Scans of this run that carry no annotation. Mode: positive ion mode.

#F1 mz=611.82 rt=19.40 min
++++, over 60%: 553.29 592.85
+++, 25 to 60%: 404.42 430.91 441.53 445.51 468.23 478.44 493.89 498.00 515.44 521.42 548.16 558.18 565.43 590.18
++, 5 to 25%: 320.96 331.27 413.26 461.14 514.15 537.23 548.91 566.10 583.15 584.59 593.93 608.58

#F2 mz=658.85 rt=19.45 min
++++, over 60%: 444.36 602.33 640.07 641.19
+++, 25 to 60%: 401.06 471.02 487.61 488.69 528.18 543.93 569.58 571.34 593.98 596.74 612.46 613.14 615.12 623.37 625.80 633.85
++, 5 to 25%: 231.66 386.80 425.99 498.98 532.32 590.98 608.68 622.25

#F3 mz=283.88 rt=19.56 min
++++, over 60%: 238.36 265.10
+++, 25 to 60%: 211.28 212.07 240.15 266.18 278.47
++, 5 to 25%: 102.98 121.04 136.11 138.01 152.02 162.91 176.97 198.84 205.97 209.50 213.12 234.19 239.12 247.17 253.81 260.74 263.84 267.06 268.13 276.23 277.62

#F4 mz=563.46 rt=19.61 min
++++, over 60%: 450.14
+++, 25 to 60%: 451.20
++, 5 to 25%: 231.11 433.23 434.15 449.26 484.32 488.70 490.98 496.59 520.22 535.94 546.20 547.43 563.59
+, up to 5%: 208.08 273.99 320.02 366.97 380.87 411.23 417.53 419.95 478.18 501.16 527.18 539.38 543.73

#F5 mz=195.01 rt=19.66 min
++++, over 60%: 137.96
+++, 25 to 60%: 135.09 171.68
++, 5 to 25%: 170.74 180.78 181.73 194.91
+, up to 5%: 132.95 153.30 153.91 176.65 185.33 188.38 189.55 193.38

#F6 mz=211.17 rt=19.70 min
++++, over 60%: 183.02
++, 5 to 25%: 69.97 85.95 126.94 138.00 155.06 183.88 194.05
+, up to 5%: 131.00 181.57

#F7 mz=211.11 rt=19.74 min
++++, over 60%: 183.01
+++, 25 to 60%: 85.94
++, 5 to 25%: 69.94 138.09 154.93 194.16
+, up to 5%: 181.98 187.42 193.06

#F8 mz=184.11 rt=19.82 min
++++, over 60%: 184.22
++, 5 to 25%: 154.90
+, up to 5%: 86.22 98.99 120.92 126.83 128.99 137.87 139.12 156.05 176.77

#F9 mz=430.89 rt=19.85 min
++++, over 60%: 358.53 359.71 360.53 413.08
+++, 25 to 60%: 403.14
++, 5 to 25%: 254.49 260.26 279.07 283.70 296.37 298.19 301.15 310.14 315.03 316.04 318.07 330.19 344.16 346.52 357.40 370.69 383.38 384.69 393.20 398.89 401.64 404.09 425.47

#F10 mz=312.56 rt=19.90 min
++++, over 60%: 285.58 288.90
+++, 25 to 60%: 284.66
++, 5 to 25%: 266.66 268.34 281.19 282.78 283.82 286.59 288.16 292.58 294.36 295.10 301.63 307.86 308.80
+, up to 5%: 229.72 239.13 243.53 252.89 253.90 259.94 261.64 271.03 279.99 293.56 297.79 300.59

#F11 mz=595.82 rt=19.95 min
++++, over 60%: 577.32 578.26
+++, 25 to 60%: 224.98 365.00 399.69 413.14 423.62 468.09 482.02 494.57 523.74 541.83 551.05 554.47 555.18 580.06
++, 5 to 25%: 272.93 283.04 295.00 323.29 344.19 402.25 419.74 480.63 506.73 516.19 535.22 552.31

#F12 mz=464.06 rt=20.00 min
++++, over 60%: 435.68 463.96
+++, 25 to 60%: 285.53 350.17 358.62 364.25 404.25 417.15 432.04 445.41
++, 5 to 25%: 231.99 241.22 293.76 306.17 322.17 324.39 379.68 391.02 392.97 399.03 418.41 420.26 421.66 428.19 430.53 434.90 440.16 455.55

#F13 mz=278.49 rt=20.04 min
++++, over 60%: 278.22
++, 5 to 25%: 152.03 250.99
+, up to 5%: 152.66 164.21 165.90 172.07 175.95 179.42 180.79 193.10 218.90 222.85 231.95 234.00 235.08 236.87 245.78 248.07 248.78 250.18 252.72 253.78 254.74 260.02 260.96 262.22 268.52

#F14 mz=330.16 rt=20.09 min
++++, over 60%: 175.94 311.70 330.12
+++, 25 to 60%: 174.92 204.10 233.19 242.19 270.32 285.26 312.50
++, 5 to 25%: 122.87 136.86 178.27 205.07 210.07 227.70 240.64 247.19 255.91 260.26 272.22 288.36 300.15 302.27 313.26 314.32 321.05 322.98

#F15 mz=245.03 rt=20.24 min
++++, over 60%: 120.05 217.01
++, 5 to 25%: 69.98 119.24 199.81
+, up to 5%: 153.05 172.14

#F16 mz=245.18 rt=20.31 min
++++, over 60%: 120.08 217.01
++, 5 to 25%: 69.99 172.18 199.95

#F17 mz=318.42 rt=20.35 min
++++, over 60%: 290.58 301.01
+++, 25 to 60%: 287.01 289.59
++, 5 to 25%: 142.08 191.95 196.09 207.17 220.49 228.37 229.89 231.17 233.19 245.17 246.76 258.02 260.67 270.99 272.16 273.26 275.00 276.04 285.72 288.12 291.58 294.24 300.08 301.76

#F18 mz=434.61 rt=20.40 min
++++, over 60%: 235.11 289.60 336.03 378.10 389.15 416.29 417.36
+++, 25 to 60%: 210.21 220.87 226.52 291.16 308.45 316.93 362.51 364.27 389.81 405.18 406.18 406.98 409.94 418.17
++, 5 to 25%: 280.33 354.90 373.81 375.23 399.02 402.34 403.44

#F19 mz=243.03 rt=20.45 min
++++, over 60%: 214.99 224.21 225.25 243.23
+++, 25 to 60%: 171.97 183.10 197.90 209.99 213.41 228.02
++, 5 to 25%: 93.93 139.68 147.00 151.16 151.93 158.93 162.02 170.30 174.08 186.83 187.51 196.06 197.10 199.75 202.91 211.00 216.33 219.61

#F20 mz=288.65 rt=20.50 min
++++, over 60%: 271.09
+++, 25 to 60%: 176.91 260.16 261.08 270.20
++, 5 to 25%: 83.94 112.78 124.83 135.08 205.79 211.17 225.00 226.67 228.32 229.18 230.43 232.78 239.62 243.10 243.88 245.37 247.12 258.99 266.04 274.16 276.14 280.49 282.46

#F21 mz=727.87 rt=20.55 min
++++, over 60%: 637.38
+++, 25 to 60%: 483.84 531.52 656.44 664.95 673.50 678.57 713.20
++, 5 to 25%: 323.35 407.88 424.66 535.92 569.35 575.70 585.20 594.83 597.04 618.93 625.30 629.93 631.25 660.29 677.88 679.37 689.96 692.04 708.73 710.36

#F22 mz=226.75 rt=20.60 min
++++, over 60%: 209.05
++, 5 to 25%: 100.00 117.02 156.82 166.54 169.99 180.80 182.06 194.11 195.43 196.45 197.44 202.65 208.03 220.49
+, up to 5%: 113.80 119.82 158.66 184.18 184.84 219.09

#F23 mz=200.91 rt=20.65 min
++++, over 60%: 128.85
+++, 25 to 60%: 182.88
++, 5 to 25%: 110.88 128.21 146.66 172.88
+, up to 5%: 100.81 130.87

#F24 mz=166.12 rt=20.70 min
++++, over 60%: 120.14 121.00
+++, 25 to 60%: 109.01 122.36 122.99 139.08 142.78 154.14 161.31 162.75
++, 5 to 25%: 74.84 90.83 92.99 106.93 119.12 136.98 138.15 143.84 146.70 147.61 148.47 150.15 165.75
+, up to 5%: 96.13 133.16

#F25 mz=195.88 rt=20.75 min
++++, over 60%: 137.96
+++, 25 to 60%: 171.61
++, 5 to 25%: 107.90 139.15 152.60 153.65 167.05 181.09 192.76 196.11
+, up to 5%: 69.02 84.95 111.08 132.51 149.37 151.17 178.18

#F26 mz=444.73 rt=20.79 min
++++, over 60%: 262.40 291.24 371.29 398.19 421.05 426.94 434.66
+++, 25 to 60%: 147.01 229.87 234.94 282.47 299.82 341.40 347.09 361.12 363.32 389.40 401.12 401.98 409.02 416.07 417.26 426.24 431.43
++, 5 to 25%: 289.95 393.53 400.22 404.14

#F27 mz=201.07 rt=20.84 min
++++, over 60%: 128.77
+++, 25 to 60%: 146.77 182.99
++, 5 to 25%: 110.90 173.06 182.35
+, up to 5%: 142.65 143.73 155.98 164.90 169.97 201.26

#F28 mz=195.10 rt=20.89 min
++++, over 60%: 138.04
++, 5 to 25%: 132.86 135.00 138.95 149.40 151.05 151.97 153.84 170.60 171.67 193.57
+, up to 5%: 58.17 166.12 180.67

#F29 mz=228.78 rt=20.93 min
++++, over 60%: 128.77 210.86
+++, 25 to 60%: 69.94 146.82 210.10
++, 5 to 25%: 110.87 113.65 150.93 168.92 171.91 172.89 186.01 188.09 192.73 197.06 199.77 200.73 201.81 204.66 209.23 216.15 228.82
+, up to 5%: 82.87 97.01 125.05 183.08 203.94 214.01

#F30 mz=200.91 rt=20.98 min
++++, over 60%: 128.76
+++, 25 to 60%: 182.91
++, 5 to 25%: 110.84 146.74 158.83
+, up to 5%: 121.11 154.84 164.80 172.98 174.08 176.37 177.76

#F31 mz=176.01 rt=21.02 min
++++, over 60%: 157.95
+++, 25 to 60%: 118.04
++, 5 to 25%: 130.08

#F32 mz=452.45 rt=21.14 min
++++, over 60%: 435.19
+++, 25 to 60%: 344.50 434.08 452.06
++, 5 to 25%: 196.93 208.88 224.91 225.88 240.55 294.29 302.77 304.04 317.61 336.89 340.31 354.97 367.34 375.81 406.62 408.11 416.81 423.38 424.39 425.40 427.37 436.97 440.71 452.74

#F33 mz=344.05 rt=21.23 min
++++, over 60%: 325.81 344.25
+++, 25 to 60%: 197.90 297.13 297.98 301.01 320.58 324.92 327.23 327.93 333.78
++, 5 to 25%: 165.09 207.02 212.80 215.07 225.02 227.10 239.05 282.33 303.00 305.57 307.95 314.20 315.97 318.82 319.81 332.16 338.85

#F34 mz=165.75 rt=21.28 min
++++, over 60%: 120.05 138.00 148.09
+++, 25 to 60%: 122.82 137.26 147.27
++, 5 to 25%: 59.85 67.01 94.97 97.94 105.00 106.87 108.91 111.98 118.97 120.95 123.80 144.77 150.84 165.91
+, up to 5%: 96.92 106.08 109.56 133.68 142.50 163.41

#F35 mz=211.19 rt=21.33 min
++++, over 60%: 69.89 182.98
+++, 25 to 60%: 85.90 194.08
++, 5 to 25%: 127.08 138.08 154.96 165.89 166.68 184.18 193.21
+, up to 5%: 128.00 209.31

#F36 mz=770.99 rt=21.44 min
++++, over 60%: 595.28 723.92 752.26
+++, 25 to 60%: 309.01 479.75 658.80 683.69 710.98 724.74 727.39 728.44 753.07
++, 5 to 25%: 287.02 416.90 498.00 605.44 607.59 619.12 625.21 637.44 656.80 668.35 669.97 685.58 699.12 703.72 713.25 759.33

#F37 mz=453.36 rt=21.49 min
++++, over 60%: 435.26
++, 5 to 25%: 209.08 336.15
+, up to 5%: 209.97 417.18

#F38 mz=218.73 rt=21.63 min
++++, over 60%: 203.11
+++, 25 to 60%: 218.99
++, 5 to 25%: 99.58 133.18 137.02 144.12 160.14 174.34 175.31 188.87 190.02 195.37 199.95 200.99 210.31
+, up to 5%: 84.17 104.96 119.98 121.10 138.01 145.11 146.89 159.02 160.93 170.08 207.84

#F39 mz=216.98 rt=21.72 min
++++, over 60%: 99.84
+++, 25 to 60%: 117.96 174.90
++, 5 to 25%: 71.76 159.81 188.96 198.93
+, up to 5%: 99.10

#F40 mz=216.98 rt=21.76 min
++++, over 60%: 99.82
+++, 25 to 60%: 174.95
++, 5 to 25%: 118.02 198.93 216.98
+, up to 5%: 71.69

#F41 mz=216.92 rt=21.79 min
++++, over 60%: 99.85
+++, 25 to 60%: 174.94
++, 5 to 25%: 99.19 118.07 198.73
+, up to 5%: 71.65

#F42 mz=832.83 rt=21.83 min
++++, over 60%: 773.35 814.10 815.06
+++, 25 to 60%: 310.21 456.49 597.37 656.65 660.82 670.01 674.78 677.36 717.02 735.40 756.00 804.86
++, 5 to 25%: 348.59 502.92 617.12 624.09 685.48 719.18 734.50 756.62 763.65 765.53 788.71 800.56 803.31

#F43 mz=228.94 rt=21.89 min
++++, over 60%: 210.87
+++, 25 to 60%: 128.71 146.68 229.08
++, 5 to 25%: 70.11 81.90 100.06 140.84 156.96 168.93 182.21 182.95 184.04 186.20 187.11 192.95 199.97 200.94 209.85 213.01 215.84
+, up to 5%: 110.78 115.45 142.78 185.25 214.11

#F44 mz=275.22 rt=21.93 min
++++, over 60%: 257.00
+++, 25 to 60%: 246.95
++, 5 to 25%: 122.70 143.95 149.44 176.14 185.92 187.15 229.03 229.98 232.14 258.06 266.22 275.22
+, up to 5%: 130.96 201.06 201.94 207.27 212.65 214.94 217.28 218.48 244.03 263.75

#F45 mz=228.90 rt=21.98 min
++++, over 60%: 128.82 146.76 210.97
+++, 25 to 60%: 70.03 140.88 183.00 184.09 193.03 200.48 209.98
++, 5 to 25%: 82.90 101.13 104.93 110.49 128.12 130.62 132.07 148.06 155.08 161.69 165.20 168.65 186.79 201.16 202.14 212.08 222.70 229.16

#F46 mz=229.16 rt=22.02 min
++++, over 60%: 128.80 146.84 210.91
+++, 25 to 60%: 210.06
++, 5 to 25%: 70.12 100.95 110.92 140.85 172.97 175.03 183.78 186.87 192.15 193.03 199.99 201.00 204.96 229.22
+, up to 5%: 98.95 117.90 122.86 126.27 156.14 168.12 195.72 208.62 215.32 219.43

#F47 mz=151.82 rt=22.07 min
++++, over 60%: 107.98
+++, 25 to 60%: 88.77 93.92 106.91 123.19 127.68 132.68 134.02 144.79
++, 5 to 25%: 62.10 80.81 87.45 94.70 95.79 105.32 121.56 125.44 128.50 137.07 145.53 148.81
+, up to 5%: 69.97 79.02

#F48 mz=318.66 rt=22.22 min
++++, over 60%: 184.97 318.70
+++, 25 to 60%: 184.01 204.95 221.01 235.55 241.00 256.45 267.98 289.55 290.22 300.15 301.03 316.22 317.11
++, 5 to 25%: 122.14 148.09 152.74 196.68 199.69 227.15 242.99 244.73 255.53 295.75 304.85 309.56 311.22

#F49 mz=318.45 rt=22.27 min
++++, over 60%: 185.02 318.72
+++, 25 to 60%: 258.95 290.45 300.11 300.86 303.82 315.99
++, 5 to 25%: 144.17 158.82 183.33 191.01 220.03 221.17 229.28 238.89 241.92 249.13 271.45 272.41 275.20 285.04 285.95 295.08 299.03 302.10 306.35 315.02

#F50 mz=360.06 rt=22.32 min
++++, over 60%: 243.09
+++, 25 to 60%: 303.27
++, 5 to 25%: 160.01 169.03 201.99 233.67 244.05 288.71 294.72 315.33 316.04 316.65 318.29 327.31 330.50 333.44 341.92 342.89 344.70 346.06 357.02
+, up to 5%: 193.05 225.11 248.40 254.36 290.21 311.98 331.83

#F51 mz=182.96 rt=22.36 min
++++, over 60%: 171.14 179.98
+++, 25 to 60%: 159.65 182.85
++, 5 to 25%: 97.97 126.85 138.01 139.92 141.88 153.95 154.97 158.68 164.94 172.00 175.93 179.03 180.67

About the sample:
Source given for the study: lichen-associated bacterial communities
Mass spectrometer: Ion trap LC/MS Thermo
Preparation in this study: Bacterial extracts analysed by LC-MS on a Thermo ion trap instrument in positive ionisation mode.
Method: positive mode, ion trap LC-MS
Data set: lichen-associated bacterial communities extracts positive mode
